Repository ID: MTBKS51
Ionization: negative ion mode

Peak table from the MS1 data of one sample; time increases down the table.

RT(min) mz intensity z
16.39 859.632 9.1e1 -
16.39 123.903 4.6e1 -
16.39 723.547 4.0e1 -
16.39 829.598 3.9e1 -
16.39 819.601 3.5e1 -
16.39 293.178 3.3e1 -
16.40 889.664 5.8e1 -
16.40 709.559 3.7e1 -
16.40 772.387 3.6e1 -
16.40 753.538 3.0e1 -
16.40 164.836 6.1e1 -
16.40 811.381 4.6e1 1
16.40 701.510 4.4e1 -
16.40 479.364 3.2e1 -
16.40 971.503 2.8e1 -
16.40 407.268 2.3e1 -
16.40 949.634 2.2e1 -
16.40 951.652 2.1e1 -
16.40 493.331 2.0e1 -
16.41 467.318 1.0e2 -
16.41 843.586 3.9e1 -
16.41 777.616 3.4e1 -
16.41 844.602 3.0e1 -
16.41 930.651 2.7e1 -
16.41 153.870 2.4e1 -
16.42 860.617 7.0e1 -
16.42 492.106 4.4e1 -
16.42 721.532 3.1e1 -
16.43 715.504 5.7e1 -
16.43 866.585 5.6e1 -
16.43 874.648 4.0e1 -
16.43 900.655 3.1e1 -
16.44 451.331 1.1e2 -
16.44 219.844 9.0e1 -
16.44 123.899 3.8e1 -
16.44 726.556 3.4e1 -
16.44 932.664 3.3e1 -
16.44 804.586 3.0e1 -
16.44 172.834 1.9e1 -
16.45 494.102 3.1e1 -
16.45 959.690 1.9e1 -
16.46 465.337 1.1e2 -
16.46 595.230 3.9e1 -
16.46 945.656 3.2e1 -
16.46 528.441 3.1e1 -
16.46 170.834 2.4e1 -
16.46 667.509 5.8e1 -
16.46 277.144 2.6e1 -
16.46 797.576 2.4e1 -
16.46 1178.837 2.0e1 -
16.46 743.476 1.9e1 -
16.47 859.619 1.0e2 -
16.47 773.582 5.1e1 -
16.47 325.182 4.8e1 -
16.47 869.589 2.8e1 -
16.47 535.481 2.7e1 -
16.47 921.666 2.3e1 -
16.47 798.600 2.0e1 -
16.48 905.643 3.4e1 -
16.48 264.166 2.0e1 -
16.48 176.837 1.9e1 -
16.48 779.574 1.8e1 -
16.48 533.471 1.7e1 -
16.49 614.462 8.5e1 -
16.49 219.844 8.1e1 -
16.49 549.467 8.0e1 1
16.49 801.558 4.4e1 -
16.49 136.864 4.1e1 -
16.49 453.335 4.1e1 -
16.49 812.383 2.1e1 -
16.49 846.377 1.6e1 -
16.50 481.324 1.0e2 -
16.50 656.506 9.2e1 -
16.50 700.503 6.9e1 -
16.50 904.681 5.7e1 -
16.50 695.519 4.9e1 -
16.50 874.632 4.9e1 -
16.50 965.670 3.8e1 -
16.50 611.458 3.1e1 -
16.50 718.539 3.1e1 -
16.50 571.509 2.9e1 -
16.50 811.364 2.5e1 -
16.50 1177.832 2.0e1 -
16.50 645.435 2.0e1 -
16.50 585.485 1.9e1 -
16.51 527.441 7.9e1 -
16.51 615.482 5.8e1 -
16.51 777.585 3.9e1 -
16.51 223.797 3.6e1 -
16.51 200.859 2.5e1 -
16.51 880.592 2.4e1 -
16.51 866.596 4.9e1 -
16.51 875.642 4.8e1 -
16.52 509.343 1.0e2 -
16.52 930.651 4.3e1 -
16.52 726.581 4.0e1 -
16.52 827.597 2.6e1 -
16.52 135.894 2.0e1 -
16.53 865.580 8.7e1 -
16.53 918.659 7.4e1 -
16.53 801.582 4.7e1 -
16.53 934.634 3.1e1 -
16.53 120.995 3.0e1 -
16.53 545.473 2.9e1 -
16.53 583.492 2.5e1 -
16.53 519.474 1.7e1 -
16.54 888.662 1.1e2 -
16.54 671.521 7.1e1 -
16.54 808.380 4.7e1 -
16.54 543.440 2.8e1 -
16.54 1006.704 2.3e1 -
16.54 1178.817 2.1e1 -
16.54 735.474 1.9e1 -
16.55 829.609 5.7e1 -
16.56 866.586 5.6e1 -
16.56 874.650 4.6e1 -
16.56 617.470 2.2e1 -
16.56 178.840 1.9e1 -
16.57 112.983 8.2e1 -
16.57 725.575 7.9e1 -
16.57 726.568 5.5e1 -
16.57 717.520 5.0e1 -
16.57 576.191 4.7e1 -
16.57 791.565 3.9e1 -
16.57 395.265 3.3e1 -
16.57 927.655 2.6e1 -
16.58 861.619 7.3e1 -
16.58 805.586 4.9e1 -
16.58 877.626 4.9e1 -
16.58 920.667 3.8e1 -
16.58 614.161 3.3e1 -
16.58 144.924 2.2e1 -
16.58 249.148 1.7e1 -
16.59 263.165 7.3e1 -
16.59 136.890 6.6e1 -
16.59 801.594 5.7e1 -
16.59 876.639 3.5e1 -
16.59 835.599 2.9e1 -
16.59 881.608 2.6e1 -
16.59 841.589 2.3e1 -
16.59 623.503 2.2e1 -
16.60 468.349 1.1e2 -
16.60 485.294 4.5e1 -
16.60 593.461 2.7e1 -
16.60 825.607 2.3e1 -
16.62 707.519 4.1e1 -
16.62 934.680 3.4e1 -
16.62 592.216 2.5e1 -
16.62 795.390 2.3e1 -
16.62 773.571 1.0e2 1
16.62 496.317 6.1e1 -
16.62 349.242 4.7e1 -
16.62 113.927 3.2e1 -
16.62 293.173 2.8e1 -
16.62 395.255 2.6e1 -
16.63 890.655 7.4e1 -
16.63 874.633 7.0e1 -
16.63 802.606 5.0e1 -
16.63 479.320 4.5e1 -
16.63 759.554 4.5e1 -
16.63 687.487 4.4e1 -
16.63 822.601 3.7e1 -
16.63 135.893 2.5e1 -
16.63 952.635 1.8e1 -
16.64 723.563 5.2e1 -
16.64 760.564 3.8e1 -
16.65 819.610 7.6e1 -
16.65 787.582 7.2e1 -
16.65 899.659 5.1e1 -
16.65 1022.685 3.5e1 -
16.65 668.521 3.3e1 -
16.65 510.349 3.0e1 -
16.65 1006.691 2.4e1 -
16.65 949.630 2.2e1 -
16.65 571.509 2.2e1 -
16.66 775.571 5.4e1 -
16.66 651.501 3.3e1 -
16.66 672.505 3.2e1 -
16.66 1177.821 2.2e1 -
16.67 937.661 7.0e1 1
16.67 933.656 6.1e1 1
16.67 701.510 5.6e1 -
16.67 709.541 5.1e1 -
16.67 739.561 5.1e1 -
16.67 900.647 5.0e1 -
16.67 614.456 4.9e1 -
16.67 565.440 4.6e1 -
16.67 482.335 4.6e1 -
16.67 691.532 3.4e1 -
16.67 144.922 2.8e1 -
16.68 563.446 9.4e1 -
16.68 790.559 8.1e1 -
16.68 627.439 6.1e1 1
16.68 325.184 5.1e1 -
16.68 879.609 4.4e1 -
16.68 965.667 4.4e1 -
16.68 935.639 3.7e1 -
16.68 673.509 3.5e1 -
16.68 557.480 2.4e1 -
16.68 713.176 2.2e1 -
